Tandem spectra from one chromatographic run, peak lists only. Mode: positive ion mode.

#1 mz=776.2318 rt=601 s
S (>20%): 355.069	299.062	356.070	371.102	359.028	223.064	429.088	357.070	285.009
M (5-20%): 281.051	341.020	225.042	430.088	445.119	372.103	360.031	266.998	300.061	361.029	286.008	297.080	342.020

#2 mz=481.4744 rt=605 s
S (>20%): 226.216	282.278
M (5-20%): 225.231	227.220	283.285	243.241	299.308	310.312	281.299	198.187	244.248
W (<5%): 284.289	327.339

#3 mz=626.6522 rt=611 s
S (>20%): 623.030	624.031
M (5-20%): 190.902	541.007	625.043	394.973	560.014	622.035	540.004
W (<5%): 223.066	478.990	542.008	247.936	355.087	284.816	352.947	331.949

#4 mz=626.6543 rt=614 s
S (>20%): 623.032	624.032
M (5-20%): 541.009	625.035	190.900	542.009	478.990
W (<5%): 355.066	477.980	456.995	351.962	540.012	297.277	623.377

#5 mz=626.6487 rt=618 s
S (>20%): 623.031	624.036
M (5-20%): 542.015	625.031	560.021	190.904	243.939	541.008	191.902	283.259	478.991
W (<5%): 455.989	351.957	559.016	413.987	457.004	624.535

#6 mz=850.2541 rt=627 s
S (>20%): 355.071	371.100	356.070	223.063	299.062	359.028	429.090	357.068
M (5-20%): 285.009	281.052	341.018	372.103	360.029	300.063	445.120	297.080	430.091	373.083	431.091	149.046	266.998	283.051

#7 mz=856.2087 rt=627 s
S (>20%): 856.208	357.067	355.069
M (5-20%): 356.071	223.063	371.101	429.092	299.065	358.067	359.028	373.097	301.062	430.092	372.104	281.050	431.088	361.022	341.020	359.065	300.062	374.099	225.058

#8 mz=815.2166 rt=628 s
S (>20%): 355.071	299.061	356.068	239.096	281.049	221.085	149.045	285.007	357.067	359.030
M (5-20%): 225.041	147.065	300.059	301.061	167.057	360.029	415.033	417.037	266.992	341.018	287.012	282.055

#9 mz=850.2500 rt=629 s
S (>20%): 355.071	371.102	356.071	429.089	359.031	299.062	357.068	223.064
M (5-20%): 281.051	341.020	285.012	372.100	445.116	430.090	225.046	431.088	300.063	360.032	373.094	266.998	446.119	297.083

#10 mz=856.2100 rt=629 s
S (>20%): 856.205	355.070	357.067	356.072
M (5-20%): 358.068	299.062	431.088	73.047	374.096	372.102	281.056	301.060	341.024	430.089	359.033	359.074	297.075	190.903	302.061	287.006	447.124	429.094

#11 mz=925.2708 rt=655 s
S (>20%): 355.070	429.090	371.102	356.070	299.059	922.009	359.029	357.071
M (5-20%): 223.062	430.090	445.115	372.103	285.011	373.094	341.020	281.052	167.054	431.087	225.040	922.999	266.997	297.082

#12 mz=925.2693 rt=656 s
S (>20%): 355.070	371.101	359.029	356.072	429.087	299.062	357.070
M (5-20%): 341.017	281.051	223.063	372.101	285.009	430.090	445.119	922.012	360.029	431.088	300.063	297.083	149.045	373.096	167.054

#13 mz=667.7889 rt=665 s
S (>20%): 667.787
M (5-20%): 311.292
W (<5%): 312.300	284.812

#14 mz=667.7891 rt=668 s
S (>20%): 667.788
M (5-20%): 311.294
W (<5%): 665.549	389.256	209.131	312.297

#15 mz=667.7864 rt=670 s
S (>20%): 667.786
M (5-20%): 311.297
W (<5%): 312.295	309.275	313.297

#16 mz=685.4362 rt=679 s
S (>20%): 685.435

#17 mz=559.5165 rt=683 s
S (>20%): 559.516
M (5-20%): 291.127

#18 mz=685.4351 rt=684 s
S (>20%): 685.434
W (<5%): 351.217

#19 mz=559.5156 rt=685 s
S (>20%): 559.516
M (5-20%): 557.441

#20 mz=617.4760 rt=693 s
S (>20%): 559.516	560.520
M (5-20%): 540.007	615.579	477.986	561.526
W (<5%): 558.010	455.992

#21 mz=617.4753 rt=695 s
S (>20%): 559.517	560.522
M (5-20%): 540.009	615.577	477.992	561.521
W (<5%): 558.018	475.989

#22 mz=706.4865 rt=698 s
S (>20%): 706.484
M (5-20%): 704.462	80.948
W (<5%): 270.317	435.434

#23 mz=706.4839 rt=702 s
S (>20%): 706.482
W (<5%): 80.947	525.351	467.318	496.329	218.919

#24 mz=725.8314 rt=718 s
S (>20%): 725.829
M (5-20%): 226.951	685.441	686.438
W (<5%): 64.979

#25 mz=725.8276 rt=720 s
S (>20%): 725.829
M (5-20%): 685.429	216.920	226.950	686.439
W (<5%): 135.001	371.234	64.973	208.889

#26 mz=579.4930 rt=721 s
S (>20%): 579.495
M (5-20%): 216.923	577.532	577.393
W (<5%): 107.966

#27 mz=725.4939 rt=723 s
S (>20%): 725.497
M (5-20%): 685.436	196.862
W (<5%): 216.916	266.856	226.949

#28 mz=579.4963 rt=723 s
S (>20%): 579.494
M (5-20%): 216.922	577.390	158.964	80.948
W (<5%): 184.890	170.962	576.414

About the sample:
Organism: Acinonyx jubatus
MS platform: maXis
Material: feces
Treatment: Special Beef diet
Health: healthy
Project: SEED - Cheetah diet / liver necrosis study
